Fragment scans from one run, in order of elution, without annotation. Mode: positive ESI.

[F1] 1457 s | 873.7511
# Product m/z	rel. int.
185.024	278
635.442	506
690.111	777
690.765	235
813.503	316
815.599	1000
837.905	379
855.668	808
856.573	255
861.951	246

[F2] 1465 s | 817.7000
# Product m/z	rel. int.
183.987	1000
184.975	231
186.032	83
799.620	272

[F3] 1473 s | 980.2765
# Product m/z	rel. int.
149.045	782
221.084	865
225.043	545
281.051	1000
285.010	332
299.062	729
341.018	911
355.070	782
359.029	684
415.037	417

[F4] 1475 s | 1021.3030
# Product m/z	rel. int.
838.646	416
851.718	1000
919.604	450
930.703	332
936.595	601
956.864	399
961.702	916
962.575	341
975.684	440
983.704	371

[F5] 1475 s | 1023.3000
# Product m/z	rel. int.
751.619	1000
792.338	626
909.111	613
922.809	732
938.690	938
959.532	746
963.838	583
1004.699	605
1005.671	696
1015.955	873

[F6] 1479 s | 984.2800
# Product m/z	rel. int.
281.085	685
282.958	567
356.973	368
429.015	364
430.012	798
431.097	1000
432.118	618
433.086	447
505.065	958
966.018	412

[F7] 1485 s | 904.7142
# Product m/z	rel. int.
183.969	1000
570.269	205
615.326	118
629.454	145
823.664	251
824.616	174
844.550	582
845.578	337
886.681	164
887.621	161

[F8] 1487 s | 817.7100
# Product m/z	rel. int.
183.957	1000
184.957	126
186.047	42
693.600	14
757.515	37
758.626	16
798.778	17
799.684	224
800.702	14
801.617	17

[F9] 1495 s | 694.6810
# Product m/z	rel. int.
311.141	63
618.572	382
634.536	51
636.696	378
640.687	35
648.903	33
658.679	40
659.526	80
676.576	1000
677.476	178

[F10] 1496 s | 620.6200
# Product m/z	rel. int.
250.253	293
251.257	283
252.271	98
253.272	115
264.269	977
265.272	1000
266.274	159
282.279	254
283.283	264
602.621	99

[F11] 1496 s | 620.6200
# Product m/z	rel. int.
250.245	153
251.256	143
264.295	510
265.284	536
266.260	153
282.286	73
589.642	153
590.610	100
601.614	1000
602.606	799

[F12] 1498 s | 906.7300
# Product m/z	rel. int.
183.984	542
595.400	148
597.440	121
621.568	83
845.709	111
846.611	1000
847.593	785
871.685	85
888.754	105
889.678	230

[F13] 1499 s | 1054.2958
# Product m/z	rel. int.
149.045	931
221.084	1000
225.043	655
281.051	933
285.010	449
299.062	669
341.018	566
355.070	964
356.071	442
359.029	517

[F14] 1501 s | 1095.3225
# Product m/z	rel. int.
680.208	334
714.497	255
731.629	388
786.444	312
810.701	265
814.469	540
1011.469	343
1035.918	856
1076.545	242
1077.911	1000

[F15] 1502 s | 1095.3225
# Product m/z	rel. int.
785.751	917
813.710	1000
814.655	900
993.056	410
1034.679	814
1035.937	964
1059.853	829
1074.999	405
1077.362	671
1078.236	487

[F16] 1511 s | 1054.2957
# Product m/z	rel. int.
149.045	818
184.073	408
221.085	897
225.044	539
281.051	959
285.010	436
299.062	672
341.018	654
355.071	1000
359.029	519

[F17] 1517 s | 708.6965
# Product m/z	rel. int.
411.301	105
632.557	1000
650.541	815
652.182	93
663.333	52
672.652	50
673.695	68
678.853	48
690.572	191
691.526	141

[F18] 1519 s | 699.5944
# Product m/z	rel. int.
269.189	47
357.155	476
375.182	120
385.179	17
411.283	15
429.177	1000
447.185	24
681.395	368
699.596	58

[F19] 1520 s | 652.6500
# Product m/z	rel. int.
265.273	56
268.300	105
280.300	89
282.316	61
284.295	61
298.310	204
316.320	53
354.373	99
616.639	46
634.650	1000

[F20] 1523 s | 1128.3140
# Product m/z	rel. int.
149.045	777
221.084	1000
225.043	715
281.051	838
285.010	415
299.062	609
341.018	713
355.070	855
356.071	369
359.029	515

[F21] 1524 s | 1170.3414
# Product m/z	rel. int.
387.092	282
807.787	290
824.137	488
835.515	348
836.572	677
864.962	309
919.675	454
1087.327	332
1153.093	381
1153.781	1000

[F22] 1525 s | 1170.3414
# Product m/z	rel. int.
625.476	555
920.176	244
999.791	250
1053.029	468
1085.586	852
1110.204	276
1124.057	245
1133.754	542
1140.788	411
1152.823	1000

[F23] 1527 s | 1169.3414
# Product m/z	rel. int.
657.355	292
685.906	219
949.514	295
970.112	399
1090.004	230
1111.491	261
1129.354	246
1151.124	1000
1151.944	609
1154.934	357

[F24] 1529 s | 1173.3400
# Product m/z	rel. int.
668.340	179
837.604	213
839.971	619
920.857	258
1083.853	210
1115.705	210
1135.475	196
1137.577	242
1142.465	230
1154.785	1000

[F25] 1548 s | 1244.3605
# Product m/z	rel. int.
861.636	102
980.503	116
1154.959	162
1158.803	90
1183.092	103
1185.786	129
1211.712	174
1226.056	1000
1227.004	334
1234.483	100

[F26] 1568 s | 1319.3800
# Product m/z	rel. int.
684.525	257
970.598	770
1064.604	623
1160.832	433
1206.003	404
1240.922	658
1257.146	247
1258.086	299
1300.976	1000
1301.932	699

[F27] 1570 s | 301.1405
# Product m/z	rel. int.
120.091	100
129.001	83
173.035	188
215.026	70
240.269	1000
241.086	91
245.085	247
255.230	117
259.146	79
283.256	190

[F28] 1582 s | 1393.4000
# Product m/z	rel. int.
760.699	248
1173.050	352
1270.215	208
1337.174	1000
1354.835	408
1355.973	377
1357.823	232
1363.172	217
1366.436	512
1375.017	174

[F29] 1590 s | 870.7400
# Product m/z	rel. int.
573.476	123
574.475	144
575.485	222
576.526	230
577.492	221
596.494	132
597.496	171
835.713	91
852.875	152
853.711	1000

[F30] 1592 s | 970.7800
# Product m/z	rel. int.
339.237	93
623.510	389
624.504	358
625.497	710
647.433	89
649.521	344
651.505	1000
671.479	159
673.493	106
953.719	925

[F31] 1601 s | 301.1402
# Product m/z	rel. int.
163.130	312
185.122	119
189.000	111
199.255	209
240.292	1000
241.002	261
245.048	202
268.948	149
283.170	445
284.282	185

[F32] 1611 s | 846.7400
# Product m/z	rel. int.
547.487	141
549.471	252
550.471	320
551.479	304
572.489	136
573.465	204
575.488	176
601.513	213
811.679	168
829.709	1000

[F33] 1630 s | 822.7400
# Product m/z	rel. int.
522.480	516
523.481	817
524.489	928
525.476	899
548.487	787
549.494	1000
551.485	346
576.541	646
577.506	847
805.669	349

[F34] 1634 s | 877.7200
# Product m/z	rel. int.
575.480	123
578.536	37
595.484	114
597.463	1000
598.475	36
599.459	84
621.455	689
623.474	121
859.671	84
860.708	47

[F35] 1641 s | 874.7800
# Product m/z	rel. int.
574.490	139
575.499	223
576.486	271
577.481	318
578.494	202
579.485	205
600.483	272
601.470	335
839.692	131
857.732	1000

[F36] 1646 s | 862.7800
# Product m/z	rel. int.
562.514	589
563.510	832
564.522	815
565.505	801
577.507	223
588.508	235
589.522	262
602.533	730
603.521	888
845.743	1000

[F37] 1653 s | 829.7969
# Product m/z	rel. int.
95.085	66
97.101	25
109.101	45
123.117	34
135.117	22
225.221	109
272.296	72
299.258	26
523.472	469
570.548	1000

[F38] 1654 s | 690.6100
# Product m/z	rel. int.
258.288	17
287.276	15
288.309	14
369.261	440
370.309	1000
371.321	630
491.450	14
505.439	18
631.388	28
673.526	328

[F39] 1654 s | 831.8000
# Product m/z	rel. int.
523.479	120
524.453	343
525.452	323
570.560	259
571.540	858
572.494	1000
575.466	25
603.479	16
813.705	16
814.715	82

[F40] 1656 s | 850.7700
# Product m/z	rel. int.
549.432	352
550.464	1000
551.431	970
576.478	460
577.480	614
578.481	335
579.454	361
604.491	249
605.483	295
833.674	264

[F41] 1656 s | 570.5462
# Product m/z	rel. int.
135.008	106
137.056	59
149.154	64
225.130	460
254.270	258
271.300	90
272.251	1000
299.231	177
328.294	178
496.539	100

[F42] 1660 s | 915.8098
# Product m/z	rel. int.
593.350	257
600.575	224
616.609	137
617.653	201
627.568	146
632.684	209
879.786	169
897.212	205
897.982	279
898.698	1000

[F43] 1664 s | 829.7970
# Product m/z	rel. int.
95.085	69
109.101	48
121.101	24
123.117	31
225.222	103
254.286	29
272.297	68
299.258	30
523.473	448
570.548	1000

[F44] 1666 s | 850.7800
# Product m/z	rel. int.
550.483	262
551.474	517
552.480	642
553.469	625
575.493	221
576.513	880
577.483	1000
578.478	158
579.482	203
833.640	154

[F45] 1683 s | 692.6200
# Product m/z	rel. int.
244.242	24
287.177	23
288.261	56
315.291	26
369.313	506
370.281	1000
371.259	879
403.275	32
674.630	122
675.498	488

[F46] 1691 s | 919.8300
# Product m/z	rel. int.
577.608	204
603.571	335
613.500	168
615.611	183
619.619	231
620.671	187
637.524	347
649.579	187
901.739	1000
902.833	343

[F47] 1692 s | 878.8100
# Product m/z	rel. int.
576.502	70
577.484	360
578.465	985
579.440	1000
580.450	79
581.517	76
603.498	149
604.467	561
605.456	634
861.753	207

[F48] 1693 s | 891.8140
# Product m/z	rel. int.
578.523	15
591.574	581
592.530	1000
593.449	14
594.540	11
603.529	311
604.532	571
618.580	22
873.749	19
874.774	151

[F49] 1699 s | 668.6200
# Product m/z	rel. int.
176.127	14
230.129	15
243.242	17
258.316	13
369.280	447
370.263	1000
371.320	765
563.173	13
650.716	24
651.475	79

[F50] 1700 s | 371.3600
# Product m/z	rel. int.
162.068	485
204.120	498
216.155	459
244.163	1000
245.154	401
258.196	490
259.198	423
260.207	651
274.213	411
288.241	575

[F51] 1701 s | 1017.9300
# Product m/z	rel. int.
243.235	31
287.343	27
369.324	1000
493.458	81
565.476	63
647.600	259
649.574	557
661.561	23
729.652	33
737.674	36

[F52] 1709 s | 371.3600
# Product m/z	rel. int.
162.059	556
204.105	483
234.256	469
244.151	1000
245.193	596
258.217	517
259.224	518
260.179	741
274.228	512
288.224	531

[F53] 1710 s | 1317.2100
# Product m/z	rel. int.
1214.048	78
1255.063	95
1257.079	149
1268.390	151
1273.098	107
1287.123	89
1288.184	236
1298.920	1000
1299.884	495
1300.828	105

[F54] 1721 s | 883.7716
# Product m/z	rel. int.
577.529	117
579.557	120
599.531	942
600.566	144
601.555	776
602.545	63
605.585	155
626.688	68
627.568	1000
628.566	87

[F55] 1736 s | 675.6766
# Product m/z	rel. int.
208.988	127
234.140	136
305.244	812
306.249	1000
307.251	419
345.694	132
356.884	125
370.356	309
371.359	217
480.582	136

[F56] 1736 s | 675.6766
# Product m/z	rel. int.
305.201	545
306.222	1000
307.216	371
369.344	632
370.407	80
371.368	40
387.393	37
639.744	16
657.695	126
667.535	19

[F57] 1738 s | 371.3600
# Product m/z	rel. int.
204.185	455
216.186	436
243.203	472
244.207	1000
245.205	401
258.265	670
259.242	464
260.263	646
274.265	515
288.294	515

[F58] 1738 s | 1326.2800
# Product m/z	rel. int.
419.411	560
675.143	895
1122.194	477
1160.115	583
1233.559	502
1263.242	398
1292.731	542
1307.099	411
1309.717	330
1313.996	1000

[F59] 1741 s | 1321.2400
# Product m/z	rel. int.
677.197	158
817.611	189
945.634	410
978.200	240
1175.353	449
1261.386	89
1277.341	146
1294.527	164
1303.320	1000
1304.115	483

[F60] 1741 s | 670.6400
# Product m/z	rel. int.
283.232	106
303.168	1000
369.452	321
370.417	967
371.342	653
583.004	88
624.589	76
635.153	68
652.785	178
653.603	84

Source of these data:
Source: Homo sapiens
MS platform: LTQ Velos ETD
Run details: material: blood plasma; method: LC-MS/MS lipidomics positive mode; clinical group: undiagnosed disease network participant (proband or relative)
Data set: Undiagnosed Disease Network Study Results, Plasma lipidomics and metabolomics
